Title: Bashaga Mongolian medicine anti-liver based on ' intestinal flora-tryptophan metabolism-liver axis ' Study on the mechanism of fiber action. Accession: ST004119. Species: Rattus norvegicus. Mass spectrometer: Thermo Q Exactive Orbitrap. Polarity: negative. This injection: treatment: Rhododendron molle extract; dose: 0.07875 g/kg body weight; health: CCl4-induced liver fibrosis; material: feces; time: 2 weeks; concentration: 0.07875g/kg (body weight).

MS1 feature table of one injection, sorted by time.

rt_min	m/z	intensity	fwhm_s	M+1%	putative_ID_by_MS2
1.88	241.8987	6.4e5	43	-
1.88	214.8795	6.3e5	17	-
2.06	117.9274	6.6e5	34	-
2.09	174.9552	8.2e5	71	-
2.09	146.9376	6.3e5	69	-
2.13	243.8991	2.8e6	41	-
2.13	245.8946	1.1e6	41	4
2.27	146.0448	1.0e6	17	5
2.31	197.8515	6.5e5	67	-
2.31	195.8545	5.8e5	67	-
2.35	224.8265	8.4e5	32	-
2.35	222.8295	7.9e5	32	-
2.49	243.0621	6.2e5	9	10
2.53	111.0187	1.3e6	11	5
2.67	207.9306	5.5e5	62	-
2.70	235.9258	6.7e5	49	-
2.74	115.9195	1.3e6	73	-
2.77	151.0252	9.8e6	6	6
2.77	167.0202	2.3e6	8	-
2.77	135.0301	2.2e6	8	-
2.77	158.0449	1.6e6	8	-
2.77	191.0013	1.5e6	8	-
2.77	128.0342	1.1e6	13	-
2.77	495.1836	6.4e5	8	18
2.77	290.0883	5.8e5	8	-
2.77	250.9514	5.7e5	8	-
2.81	188.0557	2.7e6	10	7
2.81	292.1040	2.0e6	10	13
2.81	160.0606	1.2e6	8	-
2.81	392.0293	9.1e5	10	18
2.81	264.0184	6.9e5	8	-
2.84	251.0785	2.4e6	8	-
2.84	206.9963	2.2e6	8	-
2.84	267.0736	8.0e5	8	8	C10H11N4O5-
2.84	227.0670	7.6e5	10	-
2.84	275.0233	6.9e5	13	13
2.84	142.0499	5.8e5	8	-
2.84	266.0896	5.5e5	10	-
2.88	182.0451	1.1e7	8	9
2.88	138.0550	4.2e6	8	7
2.88	181.0360	2.9e6	8	-
2.95	241.0829	1.2e6	8	-
2.95	165.0409	9.9e5	8	-
2.98	156.0657	5.5e5	15	7
3.02	222.0404	1.2e6	9	10
3.02	131.0339	8.0e5	9	-
3.02	307.0859	6.6e5	13	11
3.06	218.1030	4.3e6	9	9
3.13	206.0454	4.6e6	11	11
3.13	160.0395	1.7e6	9	-
3.13	217.1077	8.1e5	13	11
3.13	162.0552	7.0e5	9	-
3.20	184.0608	1.6e6	9	-
3.24	278.0670	1.1e6	9	13
3.27	469.0810	9.1e5	11	-
3.27	291.1273	8.0e5	9	14
3.27	289.1658	6.3e5	17	-
3.34	162.0551	1.7e7	9	9
3.34	160.0394	6.0e6	9	9
3.34	144.0444	1.1e6	9	-
3.34	296.6170	5.9e5	11	36
3.38	206.0453	3.2e7	8	11
3.38	259.1550	2.5e6	11	11
3.38	305.9710	1.2e6	6	14
3.38	188.0345	9.3e5	6	-
3.38	269.0416	7.5e5	6	-
3.45	331.1192	1.6e6	8	18
3.45	259.1187	7.1e5	21	-
3.45	136.8905	5.8e5	81	-
3.49	287.1864	2.4e6	8	-
3.49	134.8935	1.8e6	83	-
3.52	243.1235	1.4e7	11	12
3.52	229.1441	6.7e6	11	13
3.52	165.0183	5.4e6	9	-
3.52	121.0283	1.4e6	15	-
3.52	195.0655	1.2e6	9	-
3.56	185.0270	2.5e6	11	-
3.56	487.2371	1.3e6	13	34
3.59	144.0444	5.3e6	9	10
3.59	146.0600	2.5e6	11	-
3.59	424.1248	9.7e5	9	22
3.59	740.4924	6.1e5	9	37
3.63	241.1078	7.4e6	9	12
3.63	209.0449	3.8e6	11	11
3.63	227.1284	3.2e6	11	14
3.63	190.0502	2.9e6	9	-
3.63	243.1598	1.4e6	11	-
3.63	363.2389	8.9e5	11	27
3.63	257.1393	8.0e5	15	16
3.63	529.3383	7.8e5	21	30
3.63	333.0980	7.4e5	11	-
3.63	307.0857	6.9e5	11	-
3.63	369.1125	6.9e5	9	-
3.63	287.1500	6.4e5	19	18
3.63	253.0714	5.8e5	11	-
3.66	301.1655	5.5e7	11	16
3.66	173.0810	2.6e6	9	10
3.66	445.1139	2.6e6	9	22
3.66	401.0907	2.0e6	6	-
3.66	649.2877	1.9e6	11	42
3.66	285.1707	1.9e6	19	19
3.66	371.1279	1.5e6	9	-
3.66	289.1656	1.2e6	11	14
3.66	447.1300	1.2e6	11	27
3.66	405.1196	1.0e6	11	17
3.66	381.1919	9.5e5	11	-
3.66	419.2108	7.3e5	13	27
3.66	364.1612	6.4e5	9	26
3.66	283.1550	6.2e5	21	-
3.66	591.3188	5.7e5	9	-
3.70	387.1085	1.2e7	11	20
3.70	403.1033	7.8e6	11	20
3.70	593.3341	6.9e6	9	36
3.70	383.1281	2.0e6	9	20
3.70	299.1499	1.3e6	9	15
3.70	275.1863	8.3e5	11	-
3.70	471.2421	7.3e5	11	-
3.70	423.1693	7.3e5	17	21
3.70	323.1475	6.9e5	9	-
3.70	271.1551	5.6e5	32	-
3.74	385.1438	1.0e7	8	17
3.74	131.0701	2.6e6	6	-
3.74	361.2232	2.2e6	21	-
3.74	162.0550	1.8e6	8	-
3.74	347.1137	1.3e6	15	-
3.74	395.1710	1.2e6	8	-
3.74	359.2076	1.0e6	19	18
3.74	183.0654	8.7e5	8	-
3.74	403.2337	8.2e5	21	-
3.74	225.1128	7.5e5	11	-
3.74	363.1813	6.3e5	6	-
3.77	315.1238	7.8e6	8	20
3.77	361.1293	3.7e6	21	21
3.77	347.2437	2.1e6	15	17
3.77	337.0387	1.1e6	8	-
3.77	379.2126	8.5e5	28	20
3.77	405.1574	8.2e5	17	21
3.77	383.0774	5.8e5	8	-
3.81	285.1132	2.7e7	8	17
3.81	329.1030	2.3e7	11	18
3.81	165.0547	1.2e7	8	9
3.81	343.2124	3.1e6	21	17
3.81	121.0646	1.9e6	6	-
3.81	241.1231	1.8e6	6	-
3.81	245.1391	1.6e6	13	16
3.81	659.2130	1.3e6	6	-
3.81	119.0490	1.1e6	6	-
3.81	351.0848	1.1e6	8	22
3.81	392.0984	1.1e6	11	-
3.84	129.0545	3.1e6	13	6
3.84	273.1708	2.7e6	11	15
3.84	357.0980	2.1e6	8	-
3.84	195.0655	1.7e6	8	-
3.84	171.0653	1.2e6	8	-
3.84	491.2859	8.9e5	17	-
3.84	375.1449	8.1e5	8	-
3.84	223.0969	6.4e5	9	-
3.88	187.0967	9.1e6	9	11
3.88	391.1400	1.0e6	17	26
3.88	389.1638	8.3e5	28	22
3.88	125.0960	6.7e5	9	-
3.88	425.3023	6.6e5	9	-
3.88	271.1914	6.4e5	11	-
3.88	379.2965	5.9e5	9	-
3.91	389.1241	1.5e7	9	20
3.91	345.2281	2.6e6	19	21
3.91	297.0766	2.0e6	9	-
3.91	317.1967	1.3e6	11	17
3.91	500.2978	1.0e6	17	23
3.91	492.2965	7.7e5	11	47
3.91	513.3432	6.9e5	30	36
3.91	527.3224	6.5e5	26	-
3.91	360.0725	6.4e5	6	-
3.91	881.3968	5.5e5	11	58
3.91	472.2450	5.4e5	9	-
3.95	303.2176	9.4e5	11	-
3.95	419.1347	9.3e5	11	22
3.95	512.2685	8.4e5	9	30
3.95	389.2545	8.2e5	26	21
3.95	345.1343	8.1e5	9	-
3.95	319.1662	7.1e5	9	-
3.95	601.2287	5.7e5	9	-
3.98	423.2751	9.9e6	13	26
3.98	447.1297	6.7e5	9	-
3.98	391.2702	5.8e5	11	-
3.98	470.2840	5.6e5	11	-
4.02	361.1657	5.4e6	9	19
4.02	583.1817	2.9e6	15	31
4.02	355.1220	1.8e6	11	22
4.02	301.1444	1.0e6	7	-
4.02	424.1613	7.9e5	9	-
4.02	199.0968	5.5e5	11	-
4.06	393.1953	1.7e6	15	19
4.06	407.1728	1.0e6	15	22
4.06	393.2760	9.5e5	9	27
4.06	537.3431	8.8e5	17	31
4.06	376.1036	8.0e5	11	28
4.06	313.1080	7.9e5	13	25
4.06	633.2927	7.8e5	15	36
4.06	375.2650	7.1e5	9	27
